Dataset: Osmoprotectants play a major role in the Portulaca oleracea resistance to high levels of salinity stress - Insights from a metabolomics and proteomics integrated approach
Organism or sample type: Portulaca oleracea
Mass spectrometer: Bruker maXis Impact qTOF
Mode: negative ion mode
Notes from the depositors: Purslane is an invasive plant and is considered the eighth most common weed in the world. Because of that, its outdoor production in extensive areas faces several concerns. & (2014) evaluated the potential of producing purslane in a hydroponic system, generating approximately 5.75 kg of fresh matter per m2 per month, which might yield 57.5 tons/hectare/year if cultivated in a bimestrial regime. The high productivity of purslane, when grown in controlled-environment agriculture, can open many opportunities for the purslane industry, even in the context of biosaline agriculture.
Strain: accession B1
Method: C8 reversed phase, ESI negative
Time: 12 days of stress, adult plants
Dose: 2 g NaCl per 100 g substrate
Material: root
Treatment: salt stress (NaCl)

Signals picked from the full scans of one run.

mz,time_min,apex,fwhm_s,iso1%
407.2,17.05,8.6e2,2,-
130.0,17.05,1.4e3,15,-
333.1,17.05,1.3e3,3,-
379.2,17.05,8.8e2,2,-
340.2,17.06,1.2e3,3,-
325.2,17.07,4.4e4,3,14
265.1,17.07,1.1e4,3,12
311.2,17.07,6.3e3,3,22
297.1,17.07,3.9e3,2,-
277.1,17.07,7.4e2,5,-
231.9,17.07,1.9e3,2,-
187.9,17.08,1.2e3,6,-
113.9,17.08,9.2e2,7,-
90.9,17.09,2.5e3,2,-
146.9,17.09,1.3e3,3,-
322.9,17.09,1.3e3,2,-
182.9,17.09,1.0e3,9,-
340.9,17.09,6.7e3,2,-
342.9,17.09,6.0e3,2,-
192.9,17.09,4.9e3,2,-
194.9,17.09,2.0e3,2,-
344.9,17.09,1.6e3,2,-
189.9,17.09,1.5e3,2,-
490.8,17.09,1.1e3,1,-
337.9,17.09,1.1e3,1,-
488.8,17.09,1.1e3,2,-
175.0,17.10,1.7e3,2,-
235.9,17.10,9.9e2,2,-
338.9,17.10,1.8e3,4,-
152.9,17.11,8.1e2,1,-
297.2,17.14,9.0e2,9,-
132.9,17.14,8.0e2,3,-
321.9,17.15,5.7e2,3,-
123.9,17.15,7.6e2,4,-
172.9,17.16,6.4e2,3,-
170.9,17.18,1.0e3,5,-
328.8,17.18,6.6e2,5,-
326.8,17.18,1.3e3,8,-
197.9,17.18,7.4e2,3,-
136.9,17.22,6.0e2,6,-
336.9,17.22,2.1e3,8,-
146.9,17.25,2.7e3,11,-
171.9,17.25,1.1e3,9,-
311.2,17.25,6.9e2,3,-
190.9,17.25,5.0e3,11,-
207.9,17.25,1.1e3,9,-
498.8,17.25,8.6e2,3,-
453.8,17.25,7.8e2,4,-
102.9,17.26,1.5e3,10,-
170.9,17.28,1.3e3,4,-
172.9,17.28,7.8e2,3,-
160.8,17.28,1.6e3,2,-
161.8,17.28,8.1e2,1,-
164.8,17.28,6.3e2,2,-
162.8,17.29,1.6e3,2,-
195.8,17.29,1.3e3,2,-
197.8,17.29,1.1e3,3,-
125.9,17.29,8.5e2,2,-
157.9,17.30,1.6e3,2,-
159.9,17.30,8.8e2,2,-
182.9,17.32,7.6e2,5,-
99.9,17.35,9.2e2,5,-
116.9,17.35,6.9e3,5,13
115.9,17.36,2.5e3,3,-
144.9,17.36,2.1e3,4,-
225.9,17.38,7.8e2,7,-
453.8,17.41,8.7e2,9,-
317.9,17.45,6.8e2,9,-
171.9,17.46,9.8e2,12,-
498.8,17.46,1.6e3,21,-
262.9,17.46,1.1e3,26,-
336.9,17.48,2.9e3,17,-
307.9,17.48,1.9e3,24,-
190.9,17.50,5.1e3,27,-
352.9,17.50,2.1e3,23,-
469.8,17.51,1.1e3,20,-
235.9,17.53,2.1e3,45,-
326.8,17.55,1.1e3,17,-
225.9,17.55,6.7e2,10,-
116.9,17.58,7.0e2,4,-
103.9,17.58,1.1e3,39,-
207.0,17.60,8.6e2,11,-
116.9,17.68,6.6e2,7,-
207.0,17.79,7.2e2,5,-
207.0,17.84,6.6e2,2,-
103.9,17.86,6.4e2,4,-
207.0,17.94,7.1e2,4,-
180.9,18.06,5.8e2,6,-
207.0,18.11,7.5e2,9,-
307.9,18.11,7.2e2,4,-
207.0,18.17,7.2e2,4,-
352.9,18.19,6.4e2,3,-
207.0,18.34,6.8e2,4,-
207.0,18.45,5.6e2,4,-
146.9,18.68,5.6e2,4,-
207.0,18.71,5.8e2,4,-
235.9,18.97,6.8e2,8,-
190.9,19.09,7.1e2,9,-
190.9,19.21,6.8e2,6,-
190.9,19.38,6.5e2,3,-
235.9,19.46,6.0e2,2,-
190.9,19.46,5.3e2,2,-
